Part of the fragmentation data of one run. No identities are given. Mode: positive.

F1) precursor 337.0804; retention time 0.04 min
81.065=43|105.027=91|123.038=61|149.061=100|
201.002=43|215.022=43

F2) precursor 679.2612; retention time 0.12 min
233.081=3|262.911=3|283.022=2|337.029=3|
337.105=56|338.105=13|339.114=3|340.118=5|
364.446=2|365.137=100|366.138=28|367.137=2|
411.786=3|420.783=2|423.033=3|427.152=4|
440.148=3|458.080=2|464.897=4|483.059=3|
489.908=3|499.900=3|503.872=4|519.968=3|
522.986=4|537.391=4|568.905=4|573.935=4|
622.055=3

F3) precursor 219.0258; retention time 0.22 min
90.973=3|104.104=3|129.001=10|130.088=2|
130.998=2|134.020=3|140.986=2|145.043=2|
147.013=8|149.011=3|150.007=2|159.008=5|
160.057=2|161.031=7|161.998=3|162.026=2|
171.004=6|171.060=2|176.002=3|177.021=6|
179.019=2|182.036=2|182.991=2|184.027=3|
186.014=3|189.010=2|190.092=2|191.040=13|
191.984=3|193.006=2|196.986=2|200.043=27|
201.024=3|203.092=2|209.048=11|219.026=100

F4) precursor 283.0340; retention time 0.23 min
85.023=8|106.050=4|114.101=4|135.024=5|
144.029=10|145.049=4|147.037=3|155.014=6|
156.045=5|156.075=4|161.033=4|162.041=10|
163.046=4|164.069=4|173.027=11|174.042=19|
177.007=4|177.039=4|183.049=50|184.051=9|
185.031=5|186.018=4|189.006=4|191.037=4|
192.056=100|193.054=10|200.045=4|201.060=11|
202.045=3|203.042=4|204.045=4|209.049=7|
221.048=8|234.045=3|263.070=4|264.094=3

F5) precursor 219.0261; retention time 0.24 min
90.050=4|113.005=2|119.012=4|120.061=3|
123.032=3|128.995=3|141.031=3|148.063=2|
149.014=5|151.014=3|158.027=2|158.990=3|
159.012=3|159.044=3|161.028=8|162.044=3|
162.992=3|168.030=3|169.977=2|173.026=5|
174.136=4|177.008=11|177.067=3|179.961=2|
185.012=2|186.009=3|191.043=10|192.043=3|
195.022=3|197.001=3|200.043=13|207.016=2|
209.049=12|213.025=2|217.096=6|219.026=100

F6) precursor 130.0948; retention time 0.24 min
84.041=12|84.076=4|106.006=2|112.083=64|
113.090=2|119.014=2|128.022=2|130.095=100

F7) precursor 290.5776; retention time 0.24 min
155.027=4|161.029=3|164.030=3|170.032=3|
182.033=3|191.037=13|200.044=100|201.045=3|
209.048=13

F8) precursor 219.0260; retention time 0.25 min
85.081=6|98.969=5|105.029=8|112.078=5|
124.028=5|130.083=5|131.002=5|132.021=4|
143.011=6|146.077=4|147.044=4|149.012=4|
155.032=5|155.073=7|156.033=15|158.993=4|
166.057=5|167.017=7|172.062=4|172.132=6|
174.101=4|177.010=8|178.022=5|181.032=8|
183.013=8|185.034=9|187.060=5|195.013=8|
200.045=17|200.091=5|203.139=5|208.044=5|
209.053=4|211.041=6|215.008=5|219.026=100

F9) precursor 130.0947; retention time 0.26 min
83.057=4|84.040=32|84.078=2|85.043=2|
112.084=88|113.085=3|119.016=3|127.041=2|
130.094=100

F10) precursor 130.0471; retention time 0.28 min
83.044=3|84.040=68|84.075=5|85.023=11|
107.015=5|110.020=4|111.019=4|112.083=42|
113.021=4|114.053=3|130.048=100

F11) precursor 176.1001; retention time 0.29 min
85.026=9|97.023=3|98.973=5|101.019=3|
102.083=4|113.069=4|114.024=3|115.082=7|
116.054=3|119.017=5|125.015=5|126.049=5|
127.015=3|130.052=4|130.092=16|131.029=3|
131.100=3|131.981=3|132.066=4|134.077=4|
137.023=5|141.029=8|142.084=4|147.028=5|
155.020=5|156.014=5|156.033=8|158.091=8|
159.074=100|159.998=4|160.097=8|162.018=4|
165.008=4|167.017=4|171.024=3|176.100=35

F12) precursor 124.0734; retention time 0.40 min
81.068=3|96.039=3|124.073=100

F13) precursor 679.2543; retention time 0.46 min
161.044=4|225.071=6|227.085=4|245.067=5|
254.130=4|329.027=4|335.049=5|337.105=58|
338.103=17|354.999=4|365.138=100|365.239=4|
366.137=31|367.142=4|380.849=4|393.011=4|
416.995=5|423.819=5|428.020=5|429.497=6|
438.968=5|445.880=5|459.001=5|481.939=4|
489.126=4|492.868=4|500.136=4|560.914=7|
565.082=6|577.038=5|591.190=5|593.045=5|
594.038=6

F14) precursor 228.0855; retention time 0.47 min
81.065=9|87.095=11|105.025=8|106.013=8|
107.082=9|121.056=8|123.076=8|124.045=13|
127.114=9|129.090=10|138.040=10|146.021=10|
149.011=8|149.057=53|149.082=9|151.112=11|
153.054=8|164.037=9|166.051=15|167.031=7|
167.068=79|168.075=26|177.054=30|180.059=9|
181.967=10|182.089=12|184.060=72|186.958=15|
191.070=8|200.951=10|209.075=15|209.119=9|
210.068=11|212.099=10|218.066=8|228.086=100

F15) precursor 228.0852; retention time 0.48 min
83.047=6|95.080=7|108.054=6|124.963=9|
127.108=6|128.112=10|139.038=9|142.049=5|
146.957=5|148.117=6|149.055=18|151.003=6|
151.039=10|153.089=5|155.061=8|155.075=6|
159.961=5|166.083=5|167.065=43|177.057=9|
182.007=7|184.058=63|192.050=6|196.971=5|
197.040=5|205.988=6|206.034=5|209.083=20|
209.115=5|209.152=8|210.080=12|211.082=10|
211.123=6|211.938=5|222.988=5|228.086=100

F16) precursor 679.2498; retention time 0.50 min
162.110=5|200.093=4|240.086=4|244.080=5|
280.839=5|285.062=4|302.909=5|308.047=5|
315.088=6|334.010=5|336.890=9|337.106=67|
338.057=5|338.106=14|338.271=4|343.021=7|
344.090=6|363.280=4|365.136=100|365.186=5|
366.138=33|367.133=15|416.101=5|419.885=8|
455.321=4|501.035=4|518.897=4|560.008=4|
579.072=5|579.137=4|582.002=5|607.141=5|
610.054=4|621.936=4|627.813=4|677.123=6

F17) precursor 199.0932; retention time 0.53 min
123.954=12|126.053=20|136.073=8|139.033=9|
146.960=8|152.069=18|153.953=8|154.049=10|
154.067=7|159.967=10|166.041=7|169.050=15|
172.095=10|174.955=8|174.994=13|182.083=15|
185.083=14|191.015=11|192.938=8|199.091=100

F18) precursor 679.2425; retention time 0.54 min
85.024=4|177.036=5|203.051=3|261.100=2|
312.848=3|326.035=3|337.103=31|337.148=3|
337.951=4|338.111=10|343.151=3|363.073=2|
365.083=5|365.135=100|366.138=21|367.141=2|
368.364=2|386.976=4|404.893=4|419.117=3|
421.781=3|423.073=3|428.975=4|449.086=2|
469.051=3|471.024=3|484.079=3|485.553=4|
496.978=3|503.142=3|535.943=4|537.541=3|
552.945=3|567.028=3|664.220=3|676.157=3

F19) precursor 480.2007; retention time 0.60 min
120.078=37|126.998=8|127.037=6|149.057=4|
163.055=5|166.037=6|166.083=100|167.088=10|
182.971=5|211.093=6|223.059=11|267.084=6|
267.137=7|269.039=5|282.989=5|287.102=9|
319.104=7|329.986=9|330.118=5|337.097=16|
338.099=4|348.922=6|365.130=4|388.069=6|
420.243=6|433.063=6|448.058=6|478.149=9

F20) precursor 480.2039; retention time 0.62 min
85.019=6|98.029=8|120.077=26|150.059=6|
166.085=100|167.087=18|216.021=6|225.104=4|
233.075=11|261.086=5|267.162=5|281.001=7|
289.089=7|307.038=7|317.027=5|327.990=9|
333.014=5|337.103=22|338.132=6|372.450=4|
374.968=5|375.056=6|376.097=5|384.006=6|
417.026=5|419.168=4|462.131=5

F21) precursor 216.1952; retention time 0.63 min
83.044=5|110.067=7|116.069=13|124.997=4|
128.096=5|156.133=4|160.129=4|167.045=5|
168.978=5|172.100=5|179.997=4|181.079=9|
197.013=10|197.064=4|203.086=6|216.197=100

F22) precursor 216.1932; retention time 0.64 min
76.073=4|84.041=3|99.038=6|105.027=3|
113.058=3|116.063=7|116.110=9|136.072=3|
154.082=3|167.033=3|171.045=3|172.002=2|
176.926=3|179.083=3|187.031=5|191.118=4|
191.205=3|195.049=3|199.018=2|200.122=2|
211.934=3|213.979=4|216.195=100

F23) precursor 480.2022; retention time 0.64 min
120.076=15|149.060=5|150.044=4|165.051=6|
166.083=100|177.077=8|233.076=10|266.010=6|
267.083=4|267.160=5|272.047=4|276.129=5|
285.072=6|300.047=4|306.839=4|306.959=4|
317.029=5|319.111=5|330.970=7|337.103=19|
338.114=12|364.891=4|365.138=4|377.010=4|
389.030=4|396.925=5|401.117=6|407.185=4|
416.876=6|438.136=7

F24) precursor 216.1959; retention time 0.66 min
97.023=4|99.040=6|105.033=7|106.038=4|
114.089=3|115.002=4|115.849=4|116.103=11|
141.015=7|153.032=4|174.051=4|177.007=4|
181.087=4|184.005=3|189.028=4|190.964=4|
195.048=5|196.918=4|198.014=3|201.108=4|
202.026=4|216.196=100

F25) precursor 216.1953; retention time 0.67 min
79.051=4|109.062=2|116.069=3|116.102=3|
126.090=3|133.100=3|157.057=3|160.133=3|
164.980=2|165.090=3|167.047=2|173.079=2|
181.050=2|195.047=3|198.056=3|199.050=2|
207.056=3|216.194=100

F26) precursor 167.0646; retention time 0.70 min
84.954=9|105.029=5|106.022=4|107.044=4|
120.078=100|121.083=22|132.050=4|149.041=3|
149.057=4|150.063=5|154.807=6|161.028=5|
162.003=4|164.021=5|167.061=8

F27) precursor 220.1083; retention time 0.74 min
74.948=5|82.059=7|83.040=9|85.022=5|
95.062=8|105.032=5|106.988=5|120.965=9|
122.053=9|126.125=6|134.039=6|152.965=8|
160.028=5|162.123=6|167.068=6|173.128=4|
174.072=6|176.116=100|177.126=15|185.073=6|
192.028=5|198.973=5|200.990=11|202.145=7|
203.037=5|203.072=6|213.977=7|220.105=8

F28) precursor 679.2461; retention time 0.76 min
164.078=4|289.084=3|314.053=4|337.105=50|
337.155=3|338.085=3|338.111=10|339.121=3|
340.122=4|355.025=3|365.137=100|365.217=5|
366.086=4|366.139=33|367.151=3|432.014=3|
436.864=5|453.949=3|494.894=3|526.730=3|
532.123=6|595.639=2|622.018=3|622.051=3|
644.254=4

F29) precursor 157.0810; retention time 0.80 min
97.025=6|99.042=6|106.988=4|111.073=5|
115.073=5|116.066=4|121.948=4|125.022=5|
129.976=4|131.000=4|131.981=8|133.975=9|
135.079=5|140.038=3|141.091=4|146.995=7|
157.082=100

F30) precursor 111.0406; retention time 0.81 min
87.002=4|96.004=6|99.013=10|111.042=100

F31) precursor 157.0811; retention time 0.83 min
101.021=8|113.057=5|115.075=15|118.043=10|
120.080=7|139.072=5|139.109=6|141.049=6|
157.082=100

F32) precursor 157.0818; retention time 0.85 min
97.987=3|99.036=5|113.058=5|116.002=4|
116.971=4|128.945=5|129.049=5|131.113=5|
133.977=6|145.012=6|146.028=6|146.960=5|
157.081=100

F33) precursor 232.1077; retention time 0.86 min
95.055=57|105.033=43|109.024=29|129.098=29|
132.091=38|136.036=57|159.051=55|179.107=43|
188.116=100|190.964=34|191.971=31|197.013=36|
206.059=34|209.961=43|218.059=40|218.994=47|
223.087=38|232.104=74

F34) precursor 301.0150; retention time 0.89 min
113.055=3|150.053=3|157.081=3|159.062=3|
167.033=4|167.067=3|169.040=3|171.989=4|
173.056=4|174.053=6|185.078=6|186.090=11|
202.130=5|206.027=4|221.059=100|222.064=16|
223.059=16|223.146=4|231.055=3|233.036=4|
235.111=5|241.006=3|244.951=3|249.184=3|
250.039=4|250.964=3|257.074=3|267.002=3|
272.017=3|272.232=4|279.073=4|296.001=4|
299.071=3|299.121=3|299.195=3|301.015=31

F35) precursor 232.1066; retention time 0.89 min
154.937=22|156.105=29|162.979=22|167.059=20|
174.951=29|188.114=100|192.025=36|199.047=44|
207.952=38|214.083=21|214.105=33|215.079=24|
218.067=19|221.012=38|227.952=21|230.084=27|
232.105=100

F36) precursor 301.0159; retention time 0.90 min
96.037=2|99.034=4|105.032=4|119.043=3|
128.071=3|130.099=3|143.110=2|151.041=2|
169.059=2|173.011=2|185.078=8|186.089=36|
186.983=3|194.029=3|197.062=2|202.106=6|
204.028=6|204.054=2|206.021=6|209.070=2|
221.058=100|221.183=3|222.059=17|223.020=4|
223.054=17|224.053=4|231.032=2|239.008=3|
240.992=2|241.146=3|251.011=2|259.088=2|
282.117=2|299.122=2|301.017=8

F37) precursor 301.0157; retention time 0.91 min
106.036=2|117.065=2|157.087=3|162.071=5|
167.065=2|171.068=2|177.020=2|185.079=11|
186.089=10|202.105=7|204.032=3|204.975=2|
206.032=2|219.044=5|221.059=100|222.061=23|
223.052=18|239.094=2|299.104=2|301.015=23

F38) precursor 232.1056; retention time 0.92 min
90.943=79|105.037=85|124.080=91|162.003=76|
169.047=70|187.028=64|188.125=73|190.010=48|
190.984=67|197.016=52|209.066=79|209.982=58|
210.081=73|215.020=58|215.093=76|221.937=100

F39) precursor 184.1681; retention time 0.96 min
96.063=7|97.968=10|102.072=6|102.086=16|
103.088=5|113.960=14|119.034=8|124.947=9|
125.946=6|127.044=9|129.976=5|131.972=26|
132.957=5|141.949=5|148.977=8|149.062=6|
159.969=100|160.980=7|165.051=7|167.072=5|
173.065=8|177.975=16|184.171=32

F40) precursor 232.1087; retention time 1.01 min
115.996=26|127.060=21|145.976=30|170.119=24|
185.081=21|186.062=29|187.980=43|188.110=42|
188.141=39|195.058=24|197.013=25|201.063=33|
209.975=32|214.106=26|215.024=32|215.073=33|
221.062=59|223.053=25|232.108=100

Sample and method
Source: Homo sapiens
Acquired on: maXis
Sample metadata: material: skin; clinical group: healthy
Study: DrugMetabolism
